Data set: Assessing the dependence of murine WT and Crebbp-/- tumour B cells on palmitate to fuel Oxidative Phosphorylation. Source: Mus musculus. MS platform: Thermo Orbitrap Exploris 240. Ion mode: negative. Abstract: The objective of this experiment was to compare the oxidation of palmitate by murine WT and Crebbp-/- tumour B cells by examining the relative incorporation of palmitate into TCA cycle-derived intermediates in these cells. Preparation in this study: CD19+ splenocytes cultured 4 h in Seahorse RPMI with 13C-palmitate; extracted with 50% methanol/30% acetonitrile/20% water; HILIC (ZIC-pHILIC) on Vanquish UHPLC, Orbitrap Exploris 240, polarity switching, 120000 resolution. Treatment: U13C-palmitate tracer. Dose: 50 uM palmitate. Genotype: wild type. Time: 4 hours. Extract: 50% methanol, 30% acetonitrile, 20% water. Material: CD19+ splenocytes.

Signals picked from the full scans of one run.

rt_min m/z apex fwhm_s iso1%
1.35 315.254 1.9e5 5 -
1.35 415.203 1.8e5 16 -
1.35 810.609 1.8e5 20 -
1.35 336.327 1.7e5 13 -
1.35 878.591 1.3e5 15 -
1.35 367.358 1.2e5 17 -
1.35 715.581 9.1e4 12 -
1.35 99.045 8.9e4 5 -
1.35 283.299 8.6e4 6 -
1.36 149.108 7.1e5 32 -
1.36 794.554 4.3e5 18 -
1.36 847.590 4.3e5 19 -
1.36 139.007 4.0e5 35 -
1.36 348.284 3.9e5 15 -
1.36 867.559 2.3e5 17 -
1.36 401.088 2.2e5 5 -
1.36 698.513 2.1e5 17 -
1.36 283.329 1.8e5 12 -
1.36 71.067 1.5e5 8 -
1.36 682.300 1.3e5 15 -
1.36 356.281 1.3e5 16 -
1.36 784.600 1.3e5 21 -
1.36 90.951 1.0e5 19 -
1.36 80.280 8.9e4 16 -
1.38 659.547 5.4e5 11 50
1.38 401.291 4.9e5 14 23
1.38 385.178 4.7e5 9 -
1.38 171.139 4.1e5 11 -
1.38 401.327 3.5e5 11 -
1.38 417.322 3.4e5 13 29
1.38 375.275 3.1e5 9 -
1.38 828.576 2.3e5 19 56
1.38 816.539 2.2e5 16 -
1.38 70.816 2.1e5 16 -
1.38 686.547 2.1e5 9 -
1.38 776.560 2.0e5 16 -
1.38 226.929 1.8e5 18 -
1.38 165.058 1.8e5 45 -
1.38 420.297 1.7e5 16 -
1.38 384.312 1.6e5 16 -
1.38 884.625 1.1e5 12 -
1.38 298.247 1.0e5 10 -
1.38 224.028 8.8e4 24 -
1.39 284.263 6.5e5 15 -
1.39 715.609 6.4e5 11 53
1.39 403.306 4.2e5 13 27
1.39 449.173 3.2e5 9 32
1.39 834.609 2.9e5 15 -
1.39 429.195 2.9e5 9 -
1.39 145.051 2.7e5 14 -
1.39 822.577 2.6e5 13 -
1.39 339.327 2.6e5 17 -
1.39 431.338 2.5e5 13 -
1.39 371.280 2.2e5 14 -
1.39 355.168 2.0e5 11 -
1.39 741.527 2.0e5 17 -
1.39 258.240 1.9e5 16 -
1.39 240.059 1.7e5 9 -
1.39 524.299 1.7e5 9 -
1.39 342.135 1.6e5 14 -
1.39 856.600 1.3e5 18 -
1.39 421.309 1.3e5 7 -
1.39 97.030 1.1e5 18 -
1.39 80.400 1.1e5 11 -
1.39 200.174 1.0e5 11 -
1.39 743.474 9.9e4 12 -
1.39 202.082 9.7e4 19 -
1.41 836.625 5.2e5 18 31
1.41 373.296 4.2e5 12 -
1.41 741.606 3.8e5 15 -
1.41 779.491 3.6e5 9 44
1.41 386.182 3.2e5 16 -
1.41 390.286 3.0e5 13 -
1.41 826.663 3.0e5 18 -
1.41 457.187 2.7e5 15 -
1.41 115.040 2.4e5 37 -
1.41 418.317 2.4e5 13 -
1.41 373.260 2.3e5 16 -
1.41 297.280 2.1e5 14 -
1.41 795.558 2.1e5 17 -
1.41 751.460 1.9e5 12 -
1.41 269.212 1.6e5 81 -
1.41 307.166 1.6e5 26 -
1.41 136.991 1.5e5 31 -
1.41 524.278 1.4e5 8 -
1.41 457.298 1.2e5 15 -
1.41 795.669 9.6e4 7 -
1.41 150.112 8.1e4 17 -
1.41 421.155 7.2e4 8 -
1.42 722.599 7.3e5 13 -
1.42 685.543 6.7e5 12 -
1.42 666.536 5.5e5 10 -
1.42 871.590 5.4e5 20 -
1.42 806.592 5.0e5 19 60
1.42 389.291 4.7e5 15 -
1.42 400.307 2.6e5 11 -
1.42 255.252 2.4e5 13 -
1.42 330.273 2.4e5 16 -
1.42 372.275 2.1e5 17 -
1.42 599.320 1.7e5 12 -
1.42 871.654 1.7e5 17 51
1.42 848.595 1.7e5 17 -
1.42 552.273 1.5e5 10 -
1.42 77.285 1.5e5 12 -
1.42 71.067 1.4e5 5 -
1.42 409.273 1.4e5 12 -
1.42 528.273 1.3e5 10 -
1.42 211.134 1.3e5 9 -
1.42 830.591 1.3e5 15 -
1.42 413.188 1.2e5 9 -
1.42 751.627 1.1e5 10 -
1.42 841.543 1.0e5 16 -
1.42 155.108 1.0e5 19 -
1.42 873.602 7.6e4 15 -
1.44 821.575 7.1e5 19 -
1.44 255.218 4.1e5 9 -
1.44 700.529 1.6e5 19 -
1.44 199.134 1.6e5 7 -
1.44 225.077 1.3e5 12 -
1.44 325.156 1.0e5 20 -
1.44 183.139 1.0e5 9 -
1.44 146.025 9.9e4 49 -
1.45 480.310 7.4e5 11 35
1.45 804.576 2.4e5 17 31
1.45 684.547 1.7e5 12 -
1.45 752.555 1.5e5 21 -
1.45 500.278 1.1e5 8 -
1.45 149.046 1.1e5 16 -
1.45 177.092 1.1e5 7 -
1.45 197.155 1.0e5 12 -
1.45 462.299 9.6e4 7 -
1.45 262.145 8.1e4 11 -
1.45 203.087 6.6e4 6 -
1.47 436.283 4.2e5 10 -
1.47 283.280 3.4e5 13 -
1.47 255.249 2.9e5 11 -
1.47 464.314 2.7e5 11 -
1.47 283.284 2.1e5 16 -
1.47 167.038 1.7e5 9 -
1.47 568.362 1.3e5 7 -
1.47 771.504 1.2e5 6 -
1.47 522.357 1.1e5 5 -
1.48 763.560 4.8e5 15 45
1.48 435.252 2.8e5 8 -
1.48 253.217 2.5e5 45 -
1.48 185.118 2.5e5 10 -
1.48 233.155 1.8e5 17 -
1.48 328.156 1.8e5 19 -
1.48 286.274 1.5e5 5 -
1.48 860.624 1.2e5 18 -
1.48 208.098 1.2e5 17 -
1.48 149.010 1.2e5 9 -
1.48 482.756 1.0e5 11 -
1.48 604.326 8.8e4 6 -
1.48 167.108 7.9e4 12 -
1.48 166.044 6.3e4 5 -
1.50 452.278 4.7e5 10 32
1.50 143.108 2.5e5 7 -
1.50 460.328 2.1e5 8 -
1.50 242.176 1.9e5 5 -
1.50 542.310 1.7e5 8 -
1.50 166.040 1.5e5 12 -
1.50 572.379 1.3e5 7 -
1.50 494.325 1.1e5 8 -
1.50 382.206 1.1e5 10 -
1.50 225.080 9.8e4 5 -
1.50 133.066 6.9e4 6 -
1.50 423.252 6.7e4 6 -
1.52 582.341 7.5e5 10 31
1.52 570.341 7.1e5 10 28
1.52 437.267 5.7e5 11 25
1.52 542.346 2.4e5 8 28
1.52 540.331 1.7e5 7 -
1.52 373.277 1.6e5 19 -
1.52 438.299 1.2e5 7 -
1.52 129.092 1.2e5 9 -
1.52 852.634 9.1e4 7 -
1.52 113.061 7.7e4 16 -
1.52 166.994 6.5e4 148 -
1.53 116.929 3.3e5 7 -
1.53 239.093 1.1e5 10 -
1.53 145.963 9.4e4 176 -
1.53 527.407 8.7e4 13 -
1.53 169.123 7.7e4 17 -
1.55 482.255 1.9e5 14 -
1.55 873.670 1.3e5 18 -
1.55 194.119 1.0e5 7 -
1.55 239.112 1.0e5 16 -
1.55 133.077 7.5e4 6 -
1.55 471.314 7.4e4 6 -
1.55 235.121 7.2e4 6 -
1.55 168.059 4.8e4 33 -
1.56 105.038 2.0e5 11 -
1.56 661.387 1.0e5 9 -
1.56 169.087 8.1e4 6 -
1.56 330.171 6.3e4 6 -
1.58 297.134 5.0e5 5 13
1.58 171.066 4.4e5 15 -
1.58 115.076 3.8e5 4 -
1.58 226.109 3.5e5 4 -
1.58 199.098 3.4e5 5 -
1.58 241.144 3.0e5 4 -
1.58 101.061 2.9e5 5 -
1.58 357.061 2.8e5 3 -
1.58 296.114 2.8e5 5 -
1.58 503.207 2.7e5 3 -
1.58 213.077 2.3e5 5 -
1.58 224.093 1.9e5 4 -
1.58 187.097 1.9e5 6 -
1.58 170.082 1.8e5 5 -
1.58 157.087 1.7e5 5 -
1.58 181.062 1.5e5 8 -
1.58 269.103 1.5e5 23 -
1.58 254.103 1.4e5 13 -
1.58 199.061 1.4e5 5 -
1.58 143.071 1.3e5 10 -
1.58 344.150 1.2e5 5 -
1.58 127.076 1.2e5 21 -
1.58 229.108 1.2e5 5 -
1.58 241.072 1.1e5 7 -
1.58 197.082 1.1e5 9 -
1.58 324.145 1.1e5 3 -
1.58 227.129 1.1e5 11 -
1.58 155.071 1.1e5 4 -
1.58 240.088 9.3e4 12 -
1.58 173.082 8.7e4 14 -
1.58 201.113 7.7e4 15 -
1.58 210.077 7.0e4 7 -
1.58 198.077 6.6e4 12 -
1.58 213.113 6.3e4 9 -
1.58 255.088 6.2e4 8 -
1.58 398.182 6.1e4 5 -
1.59 311.114 3.3e5 5 -
1.59 243.087 3.0e5 12 -
1.59 513.359 2.7e5 4 -
1.59 157.051 2.6e5 17 -
1.59 227.092 2.4e5 15 -
1.59 217.108 2.1e5 6 -
1.59 209.045 1.9e5 6 -
1.59 156.067 1.8e5 5 -
1.59 312.145 1.7e5 5 -
1.59 327.109 1.7e5 5 -
1.59 316.140 1.6e5 4 -
1.59 229.072 1.6e5 16 -
1.59 185.046 1.5e5 29 -
1.59 481.224 1.3e5 4 -
1.59 188.093 1.3e5 23 -
1.59 353.188 1.1e5 7 -
1.59 277.108 9.4e4 6 -
1.59 522.201 8.5e4 5 -
1.59 196.062 6.7e4 10 -
1.59 138.086 6.3e4 6 -
1.61 205.064 3.8e5 7 -
1.61 87.045 3.5e5 17 -
1.61 389.154 3.2e5 4 -
1.61 201.077 2.7e5 12 -
1.61 173.046 2.2e5 17 -
1.61 282.098 1.7e5 6 -
1.61 240.124 1.1e5 4 -
1.61 329.124 1.1e5 8 -
1.61 271.119 9.2e4 7 -
1.61 245.057 7.2e4 23 -
1.61 210.012 7.2e4 14 -
1.61 201.041 5.4e4 7 -
1.61 223.075 4.7e4 18 -
1.62 184.062 4.2e5 16 10
1.62 140.072 3.6e5 16 -
1.62 244.119 2.9e5 9 -
1.62 187.061 2.6e5 11 -
1.62 215.056 2.2e5 17 -
1.62 372.126 2.2e5 22 -
1.62 207.066 1.5e5 9 -
1.62 147.030 1.2e5 20 -
1.62 242.103 1.1e5 16 -
1.62 166.050 6.9e4 12 -
1.62 203.056 6.7e4 17 -
1.62 182.046 6.4e4 11 -
1.62 175.061 5.8e4 16 -
1.62 183.117 5.5e4 11 -
1.62 183.096 5.4e4 6 -
1.62 328.140 3.9e4 9 -
1.64 91.040 2.4e5 46 -
1.64 215.092 2.1e5 15 -
1.64 402.193 7.1e4 6 -
1.64 116.035 6.0e4 28 -
1.64 394.108 5.6e4 24 -
1.64 202.072 4.5e4 13 -
1.64 135.045 4.3e4 53 -
1.64 162.031 3.4e4 9 -
1.65 179.035 6.8e4 14 -
1.65 164.035 6.8e4 21 -
1.65 174.077 6.3e4 17 -
1.65 358.142 5.1e4 12 -
1.65 125.024 4.8e4 19 -
1.65 154.051 4.0e4 45 -
1.65 627.240 3.8e4 7 -
1.67 102.056 2.2e5 25 -
1.67 100.986 1.3e5 49 -
1.67 79.957 1.1e5 42 -
1.67 189.077 1.0e5 15 -
1.67 82.961 7.3e4 20 -
1.67 375.170 5.9e4 9 -
1.67 305.994 5.5e4 16 -
1.67 207.114 4.5e4 6 -
1.67 580.258 4.1e4 14 -
1.67 268.060 3.3e4 15 -
1.68 101.024 3.3e5 37 -
1.68 96.970 2.9e5 21 -
1.68 90.971 1.3e5 20 -
1.68 308.058 1.0e5 17 -
1.68 167.054 9.5e4 29 -
1.68 142.051 6.9e4 21 -
1.68 191.035 6.8e4 18 -
1.68 519.145 5.0e4 11 -
1.68 286.014 3.9e4 11 -
1.68 239.067 3.8e4 21 -
1.68 72.993 3.6e4 29 -
1.68 610.212 3.5e4 14 -
1.70 118.051 1.4e5 23 -
1.70 633.260 4.6e4 13 -
1.70 137.036 4.0e4 51 -
1.70 149.010 3.4e4 6 -
1.71 421.168 1.8e5 32 -
1.71 380.186 9.2e4 12 -
1.71 184.109 5.6e4 15 -
1.71 159.030 3.5e4 24 -
1.71 167.066 3.4e4 273 -
1.73 250.037 2.2e5 43 -
1.73 378.146 1.1e5 37 -
1.73 240.022 6.2e4 16 -
1.73 216.088 4.9e4 21 -
1.73 126.056 4.2e4 57 -
1.74 355.098 3.4e5 38 12
1.74 632.256 1.5e5 31 -
1.74 379.138 7.3e4 28 -
1.74 192.103 4.0e4 15 -
1.76 290.029 1.3e5 39 -
1.76 266.038 5.4e4 19 -
1.76 654.238 4.0e4 29 -
1.76 461.062 3.7e4 24 -
1.76 191.020 3.7e4 13 -
1.78 206.047 5.9e5 39 7
1.78 133.051 1.3e5 18 -
1.78 93.001 9.7e4 36 -
1.78 399.124 7.1e4 35 -
1.78 180.058 4.6e4 7 -
1.78 268.071 4.4e4 16 -
1.78 232.925 4.3e4 7 -
1.78 443.150 3.8e4 33 -
1.78 140.035 3.8e4 31 -
1.79 377.142 7.0e5 43 -
1.79 166.050 6.6e4 26 -
1.79 255.226 5.8e4 6 -
1.79 343.063 5.0e4 18 -
1.79 93.019 4.2e4 12 -
1.79 872.658 3.3e4 20 -
1.81 122.968 5.9e4 46 -
1.81 357.094 3.7e4 34 -
1.82 165.058 9.0e4 6 -
1.82 505.151 6.0e4 32 -
1.84 527.133 5.8e4 17 -
1.84 166.051 5.7e4 5 -
1.84 125.061 3.8e4 14 -
1.84 778.560 3.7e4 18 -
1.85 100.004 5.6e4 58 -
1.85 273.076 3.4e4 14 -
1.87 272.019 1.3e5 40 -
1.87 312.011 1.2e5 39 -
1.87 395.090 7.8e4 13 -
1.87 483.106 4.5e4 11 -
1.87 125.036 3.5e4 28 -
1.88 93.035 3.4e5 17 -
1.88 266.011 3.8e4 52 -
1.90 140.025 3.8e5 19 -
1.90 565.292 4.7e4 18 -
1.90 141.020 4.0e4 21 -
1.90 836.542 3.7e4 20 -
1.91 556.326 4.8e5 5 33
1.91 584.357 3.1e5 5 36
1.91 183.078 1.8e5 13 -
1.91 166.057 1.3e5 12 -
1.91 627.240 4.2e4 7 -
1.91 283.274 4.0e4 14 -
1.91 138.020 3.6e4 15 -
1.93 186.104 6.8e5 6 -
1.93 74.991 1.2e5 21 -
1.93 75.018 1.0e5 7 -
1.93 92.022 7.4e4 28 -
1.93 166.066 3.8e4 37 -
1.95 357.047 1.4e5 24 -
1.95 166.060 4.1e4 6 -
1.96 220.062 1.3e5 27 -
1.96 288.058 4.8e4 41 -
1.96 90.042 4.1e4 42 -
1.96 299.044 4.0e4 30 -
1.96 130.051 4.0e4 51 -
1.96 153.072 3.8e4 34 -
1.98 103.999 2.8e5 42 -
1.99 93.035 3.8e5 10 10
1.99 89.024 2.8e5 13 -
